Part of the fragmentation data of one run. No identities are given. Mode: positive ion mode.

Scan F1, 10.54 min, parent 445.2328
445.2351,100%
443.3303,18%
399.2337,13%
443.1427,8%
259.0341,8%
443.2655,7%
273.1138,5%
232.9189,5%
341.1518,4%
311.2970,4%
404.9679,4%
341.1922,4%
236.9894,3%
333.1646,3%

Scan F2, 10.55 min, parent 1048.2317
1048.2223,100%
1046.7030,52%
1045.7444,12%
1045.2366,11%
1046.2432,10%
1044.7181,7%
87.0443,5%
1044.2206,4%
1024.1907,3%
1024.7129,3%
1023.6972,2%
621.4127,2%
319.2094,2%
1045.8834,2%

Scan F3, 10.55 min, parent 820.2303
820.2396,100%
802.8806,75%
816.5623,51%
87.0435,50%
818.5739,43%
81.0296,37%
816.0546,37%
817.0668,37%
423.2695,30%
806.5366,30%
818.2498,28%
803.2117,27%
229.1494,25%
803.7073,24%

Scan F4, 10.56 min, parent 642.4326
640.4098,100%
640.9114,62%
337.0987,11%
559.5193,9%
302.2058,9%
84.0846,9%
511.1483,8%
617.3976,8%
640.7612,8%
583.6488,7%
311.2186,7%
639.5298,7%
206.1411,7%
517.3528,7%

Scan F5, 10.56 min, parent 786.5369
783.5318,100%
783.8638,76%
782.8504,74%
87.0457,54%
445.2345,53%
784.8704,50%
706.4771,46%
784.0515,36%
124.0872,33%
784.5615,31%
784.1462,29%
621.4050,28%
157.1242,26%
215.1443,25%

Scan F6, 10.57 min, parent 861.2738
859.6085,100%
803.2122,82%
859.2715,81%
803.5513,52%
802.8882,49%
803.8785,46%
795.5408,43%
496.8308,31%
117.0892,30%
505.3373,29%
99.0770,26%
858.6187,26%
267.1786,26%
854.5850,24%

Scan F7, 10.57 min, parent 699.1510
117.0876,100%
447.2898,80%
158.9655,59%
505.3344,58%
302.1999,47%
267.1781,43%
233.1733,42%
563.3829,40%
157.1189,38%
621.4055,38%
175.1309,36%
438.2886,35%
87.0443,35%
389.2496,34%

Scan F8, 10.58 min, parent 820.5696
820.5677,100%
818.5717,56%
803.2219,55%
802.8945,53%
87.0457,36%
817.0673,33%
817.5417,27%
818.2511,26%
818.8820,23%
706.4853,22%
818.9344,21%
115.0755,20%
819.0607,20%
816.5637,19%

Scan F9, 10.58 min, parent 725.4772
685.4300,100%
686.4327,58%
725.4865,47%
706.4799,24%
706.1422,14%
706.8174,11%
723.4932,11%
81.0312,10%
705.7955,9%
704.4612,9%
722.5160,8%
337.1048,8%
687.4406,8%
587.5400,7%

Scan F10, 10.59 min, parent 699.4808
186.1230,100%
389.2502,94%
247.8275,79%
81.0335,73%
563.3768,64%
447.2932,56%
117.0876,51%
695.9720,50%
680.4476,48%
360.2493,48%
325.2280,47%
496.3314,46%
215.1442,45%
90.9737,41%

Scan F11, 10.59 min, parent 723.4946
685.4297,100%
686.4348,27%
87.0409,23%
721.5074,18%
720.4626,16%
721.4677,11%
706.4690,9%
723.4927,9%
696.7682,8%
423.2896,8%
475.2810,8%
719.4752,7%
720.9688,7%
243.1671,7%

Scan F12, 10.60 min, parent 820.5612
803.5490,100%
803.2177,95%
818.5793,75%
802.8893,60%
387.2313,55%
706.1434,45%
258.1656,43%
817.0590,42%
337.0945,40%
475.1391,36%
681.2505,35%
115.0720,34%
582.8760,34%
99.0807,33%

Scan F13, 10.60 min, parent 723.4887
685.4316,100%
721.4990,34%
686.4376,29%
723.4899,20%
721.5870,13%
87.0433,12%
706.8320,12%
720.9927,11%
233.1751,8%
721.5474,7%
706.1483,7%
90.9761,7%
674.9415,7%
174.9607,6%

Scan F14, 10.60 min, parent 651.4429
337.1026,100%
338.1076,18%
651.4372,11%
648.4310,6%

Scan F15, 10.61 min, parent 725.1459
725.1479,100%
685.4308,87%
686.4368,45%
723.5026,36%
706.4798,18%
87.0436,18%
706.1482,17%
233.1740,15%
203.1281,13%
117.0909,13%
723.1669,13%
706.8073,13%
229.1404,11%
687.4396,9%

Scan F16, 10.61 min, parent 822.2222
822.2214,100%
820.2375,52%
820.5605,51%
819.8977,26%
802.8885,25%
803.5522,21%
803.2195,20%
87.0447,19%
818.5504,13%
820.0080,10%
804.2032,10%
806.5433,9%
175.1351,8%
706.1392,7%

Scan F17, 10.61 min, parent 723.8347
685.4295,100%
721.5089,37%
686.4320,32%
87.0436,20%
706.4857,17%
117.0894,11%
81.0298,11%
341.1891,10%
722.1812,9%
687.4411,9%
351.1788,8%
215.1472,7%
663.4528,7%
706.1575,7%

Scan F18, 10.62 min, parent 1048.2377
1048.2233,100%
1046.7108,23%
1045.2444,12%
1045.7566,8%
1046.2224,6%
1044.9559,5%
795.5493,4%
365.1370,4%
951.3364,4%
115.0747,4%
1044.2241,3%
337.1068,3%
641.1875,3%
679.4614,3%

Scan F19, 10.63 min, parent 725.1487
725.1511,100%
685.4340,52%
706.4790,21%
723.4993,19%
723.1575,15%
87.0438,15%
686.4409,14%
229.1393,7%
706.8163,7%
706.1563,6%
721.5047,5%
203.1288,5%
257.1653,5%
186.1211,5%

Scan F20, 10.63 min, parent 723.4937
685.4315,100%
686.4359,39%
723.4946,35%
87.0417,34%
721.5119,19%
81.0302,15%
337.1053,11%
115.0753,9%
247.8315,9%
338.1027,9%
145.0808,9%
500.0348,9%
285.8574,8%
719.7934,8%

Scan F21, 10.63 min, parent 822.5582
822.5640,100%
820.5600,53%
803.2182,43%
802.8868,37%
820.2318,36%
819.8986,33%
820.9022,27%
821.0486,21%
803.5575,16%
818.9037,13%
117.0893,12%
87.0433,12%
820.8392,10%
203.1270,8%

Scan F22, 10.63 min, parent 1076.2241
1076.2303,100%
1073.7317,25%
1073.2360,23%
1047.7384,14%
1053.2112,9%
1054.7323,8%
1053.7310,8%
983.1873,8%
87.0413,7%
356.9680,7%
706.8152,6%
1048.2152,6%
175.1376,5%
706.4985,5%

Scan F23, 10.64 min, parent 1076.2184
1076.2253,100%
1073.2430,22%
1074.2535,17%
1073.7655,12%
1048.2599,6%
727.4788,6%
1053.2192,6%
319.2154,6%
841.8733,5%
1073.6787,5%
941.6663,4%
1072.9426,4%
783.9011,4%
983.0855,4%

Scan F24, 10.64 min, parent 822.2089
822.2204,100%
820.5645,38%
803.2242,25%
819.8896,25%
820.2185,19%
803.5501,19%
87.0431,15%
81.0305,11%
802.8832,9%
785.5153,9%
806.8835,9%
706.1620,8%
820.3603,8%
803.8594,7%

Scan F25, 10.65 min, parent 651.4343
337.1037,100%
338.1075,17%
648.4311,12%
651.4339,12%
649.4354,6%
648.1022,6%
339.1076,4%
157.1248,4%
612.4227,3%
648.7820,3%

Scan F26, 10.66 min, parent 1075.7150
1075.7206,100%
1073.7406,19%
87.0458,11%
1073.2306,10%
99.0808,7%
988.6376,7%
1074.1112,6%
200.1223,5%
964.7466,5%
1052.7207,5%
457.2857,4%
1054.2086,4%
262.1653,4%
807.0543,4%

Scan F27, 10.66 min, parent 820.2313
820.2240,100%
802.8716,66%
803.5405,62%
87.0438,60%
818.2434,47%
818.5802,33%
803.2303,32%
816.0322,28%
816.0682,27%
816.5499,26%
603.4399,20%
735.4814,19%
117.0896,18%
707.4521,18%

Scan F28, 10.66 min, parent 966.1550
966.1559,100%
963.6724,46%
963.1880,23%
943.1506,18%
964.1571,17%
226.9530,16%
961.6451,15%
961.7057,13%
963.1168,13%
529.2684,11%
517.8691,10%
341.2484,9%
724.7550,8%
962.1478,8%

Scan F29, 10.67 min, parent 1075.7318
1075.7186,100%
1073.7458,28%
1073.2440,27%
87.0437,11%
1052.7220,9%
1053.2125,7%
365.1414,6%
1053.7504,5%
117.0889,5%
1073.6764,5%
1054.2297,4%
337.1082,4%
1071.7738,4%
989.1860,4%

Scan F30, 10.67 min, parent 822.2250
822.2249,100%
820.5671,43%
820.2432,35%
803.2281,24%
802.8888,18%
819.8944,13%
685.4503,10%
99.0800,8%
818.5789,8%
81.0301,8%
771.5317,8%
87.0422,7%
806.8713,6%
335.3824,6%

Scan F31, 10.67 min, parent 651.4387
337.1030,100%
338.1067,16%
651.4393,15%
648.4350,6%
648.3927,6%
648.1038,5%
649.4016,4%
339.1129,3%

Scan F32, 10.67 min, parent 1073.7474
87.0407,100%
1053.2136,51%
1073.7595,46%
1071.2941,32%
1024.1816,25%
81.0320,24%
1066.4791,22%
158.9634,20%
341.1955,19%
203.1274,18%
1066.1685,18%
270.1691,18%
803.5311,18%
171.1050,17%

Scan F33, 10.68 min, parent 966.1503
966.1646,100%
964.1780,17%
921.5973,15%
963.6595,14%
87.0443,12%
963.1812,11%
931.1857,11%
177.1175,10%
963.2302,10%
931.1328,10%
961.6639,9%
844.0528,9%
441.4807,8%
132.9885,8%

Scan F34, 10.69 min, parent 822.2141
822.2239,100%
819.9016,23%
820.2240,20%
803.2144,19%
820.5684,17%
87.0428,12%
806.5420,8%
802.8852,7%
803.5506,7%
117.0925,7%
226.9513,6%
441.2922,6%
818.5726,5%
807.2067,5%

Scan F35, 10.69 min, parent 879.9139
879.9268,100%
861.6081,34%
877.9507,32%
823.2673,27%
876.6261,20%
864.9187,19%
861.2745,18%
876.2627,17%
878.2666,17%
87.0449,15%
822.6553,14%
877.1273,14%
877.6200,14%
215.1614,13%

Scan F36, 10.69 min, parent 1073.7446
1073.7495,100%
261.1692,49%
87.0437,48%
1053.2412,46%
226.9515,45%
1052.7108,40%
255.1595,34%
1070.7639,34%
812.5273,30%
900.5728,30%
200.1230,29%
1030.5619,25%
707.4449,25%
1054.2223,25%

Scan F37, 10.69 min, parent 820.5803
802.8972,100%
817.0648,66%
818.5715,64%
803.2066,60%
200.1189,49%
175.1321,46%
818.9266,42%
337.1082,41%
818.2488,35%
87.0431,33%
99.0818,32%
203.1331,29%
808.1567,26%
816.5800,25%

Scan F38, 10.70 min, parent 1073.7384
1073.7448,100%
1053.7500,52%
203.1269,50%
1054.1931,39%
1052.7367,37%
745.1765,33%
261.1708,31%
533.3376,30%
591.3878,30%
1053.2150,30%
763.4864,27%
989.1863,26%
157.1257,24%
187.1298,22%

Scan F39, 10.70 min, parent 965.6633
965.6573,100%
963.1770,33%
962.6477,17%
962.1641,17%
963.6935,16%
961.1555,14%
337.0991,13%
706.1584,12%
963.6446,12%
698.9914,12%
945.0052,12%
961.0601,11%
115.0774,11%
188.0701,11%

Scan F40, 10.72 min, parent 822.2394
820.2276,100%
819.9021,81%
820.5635,69%
87.0430,61%
802.8811,42%
818.5945,35%
820.4907,30%
806.2202,27%
803.2018,25%
685.4382,23%
804.2226,19%
757.0307,18%
719.5389,18%
819.5552,18%

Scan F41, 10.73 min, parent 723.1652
723.1566,100%
685.4318,95%
87.0438,68%
721.4990,58%
686.4387,52%
117.0903,42%
325.2266,28%
447.2924,24%
295.8517,20%
302.2087,19%
99.0773,15%
81.0295,14%
233.1690,14%
287.1932,14%

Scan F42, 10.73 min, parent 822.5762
820.5656,100%
820.2260,63%
802.8865,46%
803.5488,39%
819.8773,33%
820.8969,32%
821.0416,28%
806.8832,22%
261.1651,20%
117.0875,19%
803.2216,17%
806.5453,17%
820.7607,17%
467.2997,17%

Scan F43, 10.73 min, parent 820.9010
803.5572,100%
802.8674,66%
157.1211,44%
452.2889,43%
819.2506,43%
583.9035,43%
818.2453,39%
646.9495,37%
616.5787,37%
803.2524,35%
82.0633,34%
87.0439,32%
794.8843,32%
305.1992,31%

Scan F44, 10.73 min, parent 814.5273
814.5396,100%
812.0452,19%
812.5480,14%
757.5090,12%
812.2239,11%
362.9194,10%
719.4769,10%
467.3103,10%
539.7147,10%
257.1668,9%
87.0431,9%
215.1617,9%
728.7484,8%
725.1521,8%

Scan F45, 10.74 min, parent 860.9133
859.2723,100%
467.3044,51%
854.6010,49%
496.3346,45%
803.5482,44%
858.9288,39%
115.0802,34%
554.3754,34%
858.5020,34%
859.3388,33%
803.2050,31%
853.5815,31%
858.9835,31%
313.2027,31%

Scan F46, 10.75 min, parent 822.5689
822.5629,100%
820.5643,26%
819.8922,20%
87.0440,20%
820.2456,13%
820.9271,12%
803.2220,10%
803.9021,10%
803.5469,8%
438.2940,7%
117.0894,7%
802.8963,7%
820.8588,6%
447.2996,6%

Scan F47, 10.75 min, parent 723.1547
685.4301,100%
87.0438,63%
721.5215,50%
723.1631,37%
686.4476,35%
81.0308,34%
175.1338,31%
145.0869,29%
203.1278,26%
115.0730,24%
258.1606,21%
720.5116,20%
244.1742,19%
117.0909,18%

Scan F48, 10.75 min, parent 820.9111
820.9004,100%
818.9118,47%
806.1943,42%
818.5699,39%
803.2042,36%
530.3519,36%
87.0456,34%
467.3098,34%
796.5583,34%
166.1352,33%
803.5374,33%
816.5585,33%
117.0884,32%
204.1296,32%

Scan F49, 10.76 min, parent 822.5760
822.5665,100%
820.5634,43%
820.9202,28%
820.2342,21%
803.2270,14%
819.8984,14%
818.5785,12%
175.1307,11%
87.0446,10%
802.8859,9%
81.0299,8%
621.4205,8%
200.1213,8%
806.5493,7%

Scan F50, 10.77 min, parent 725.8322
725.8290,100%
685.4324,15%
723.8383,12%
87.0433,8%
686.4386,8%
723.4884,8%
724.1820,8%
233.1746,7%
117.0882,5%
175.1328,5%
723.1595,5%
438.2897,4%
687.4438,4%
81.0299,4%

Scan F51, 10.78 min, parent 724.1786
685.4317,100%
724.1706,37%
686.4323,32%
175.1311,27%
87.0437,23%
233.1768,21%
186.1264,20%
101.0960,18%
81.0328,17%
117.0921,17%
337.1070,15%
692.0704,15%
720.4776,15%
721.5046,14%

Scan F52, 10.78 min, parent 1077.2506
1077.2483,100%
1075.7179,84%
1074.2441,18%
1073.7456,13%
1075.2769,11%
1073.2509,7%
1074.7859,7%
1074.7456,6%
200.1230,6%
1073.1772,5%
365.1390,5%
255.1517,4%
1052.7231,4%
203.1311,4%

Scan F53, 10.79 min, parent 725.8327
725.8313,100%
685.4364,10%
724.1781,9%
723.4913,8%
723.8468,6%
686.4372,5%
200.1194,4%
117.0890,4%
87.0433,4%
723.1641,4%
267.1835,3%
175.1329,3%
81.0307,3%
247.8265,2%

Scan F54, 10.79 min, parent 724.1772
685.4316,100%
87.0450,57%
724.1736,50%
117.0935,45%
686.4373,34%
175.1325,33%
722.5257,33%
447.2967,29%
679.4611,27%
389.2550,26%
722.1787,26%
233.1745,22%
203.1264,22%
287.1945,21%

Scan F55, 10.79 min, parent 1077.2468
1077.2496,100%
1075.7250,60%
1073.7567,11%
1075.2407,9%
203.1322,8%
1073.2347,6%
1074.7518,6%
226.9494,5%
1052.7251,5%
1074.2533,5%
913.0177,5%
87.0390,4%
233.1774,4%
1045.0143,4%

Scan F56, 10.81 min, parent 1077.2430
1077.2479,100%
1075.7255,49%
1073.7450,26%
1074.2731,12%
1073.2548,10%
87.0430,10%
1075.2684,10%
1074.2297,9%
1052.7396,8%
1053.1877,6%
1074.7117,6%
737.4922,5%
301.1173,5%
1074.7842,5%

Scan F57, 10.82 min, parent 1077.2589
1077.2499,100%
1075.7297,45%
1074.7792,16%
1074.2592,15%
1074.3140,8%
1053.2454,6%
808.5004,6%
1053.7317,5%
117.0911,5%
1073.7570,5%
1055.7201,5%
1075.2690,5%
916.1057,4%
1073.2542,4%

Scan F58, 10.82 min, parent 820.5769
438.7841,100%
200.1178,96%
99.0751,84%
226.9492,70%
392.9640,62%
777.5389,61%
467.3114,60%
438.2942,57%
816.6656,56%
525.8555,55%
563.3741,54%
726.1700,54%
802.8884,54%
369.2434,53%

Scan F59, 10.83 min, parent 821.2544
821.2582,100%
554.3735,56%
87.0437,49%
819.5978,44%
398.2813,43%
447.2873,38%
818.2203,38%
322.2029,38%
99.0827,37%
117.0928,34%
175.1327,32%
819.2611,30%
525.3528,29%
685.4307,29%

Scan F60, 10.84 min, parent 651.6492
337.1055,100%
338.1120,15%
649.4497,6%
648.3995,5%
649.4048,5%
336.9700,4%
276.9617,3%

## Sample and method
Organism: Homo sapiens
Acquired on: maXis
Material: feces
Project: Danone fermentation study
Accession: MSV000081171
